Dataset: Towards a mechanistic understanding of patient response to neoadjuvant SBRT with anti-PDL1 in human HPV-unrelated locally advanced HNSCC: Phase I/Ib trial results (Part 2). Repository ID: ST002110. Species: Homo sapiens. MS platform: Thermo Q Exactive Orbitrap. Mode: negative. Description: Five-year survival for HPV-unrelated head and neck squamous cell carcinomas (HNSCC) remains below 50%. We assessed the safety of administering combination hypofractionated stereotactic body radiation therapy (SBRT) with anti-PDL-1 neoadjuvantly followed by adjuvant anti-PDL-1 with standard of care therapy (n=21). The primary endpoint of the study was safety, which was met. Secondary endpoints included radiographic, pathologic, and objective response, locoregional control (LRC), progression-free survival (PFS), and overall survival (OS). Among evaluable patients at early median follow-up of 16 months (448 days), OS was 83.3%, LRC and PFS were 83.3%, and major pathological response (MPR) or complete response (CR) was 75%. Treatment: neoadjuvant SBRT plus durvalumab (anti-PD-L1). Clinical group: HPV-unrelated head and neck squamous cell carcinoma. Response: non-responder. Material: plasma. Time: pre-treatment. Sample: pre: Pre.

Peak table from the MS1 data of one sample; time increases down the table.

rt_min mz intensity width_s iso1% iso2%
4.23 262.819 9.2e3 3 - -
4.23 306.857 8.7e3 3 - -
4.23 96.983 6.4e3 5 - -
4.24 250.867 1.6e4 30 - -
4.24 131.044 6.3e3 5 - -
4.26 254.865 2.0e4 24 - -
4.26 96.976 1.9e4 5 - -
4.27 253.866 2.0e4 25 - -
4.27 255.866 1.2e4 19 - -
4.27 258.868 1.1e4 15 - -
4.27 252.865 1.1e4 22 - -
4.27 147.019 6.9e3 7 - -
4.27 352.997 5.7e3 3 - -
4.27 340.000 4.9e3 4 - -
4.28 136.897 1.5e4 16 - -
4.28 336.795 1.0e4 15 - -
4.28 270.860 9.4e3 25 - -
4.28 117.003 8.2e3 30 - -
4.28 111.038 7.2e3 3 - -
4.30 133.922 9.0e3 30 - -
4.30 92.013 6.8e3 6 - -
4.30 611.143 6.0e3 4 - -
4.30 159.939 6.0e3 5 - -
4.30 117.918 5.4e3 4 - -
4.30 168.989 5.4e3 6 - -
4.31 166.025 6.0e3 5 - -
4.32 125.928 6.3e3 14 - -
4.32 160.917 6.2e3 11 - -
4.32 158.071 5.0e3 5 - -
4.32 129.018 1.1e4 8 - -
4.32 266.862 8.6e3 22 - -
4.32 269.861 7.9e3 28 - -
4.32 159.040 7.3e3 5 - -
4.32 202.072 6.1e3 6 - -
4.32 88.039 5.9e3 6 - -
4.32 148.014 5.5e3 9 - -
4.33 214.846 6.5e3 6 - -
4.33 198.856 6.4e3 11 - -
4.34 131.045 8.8e3 14 - -
4.34 130.050 6.6e3 14 - -
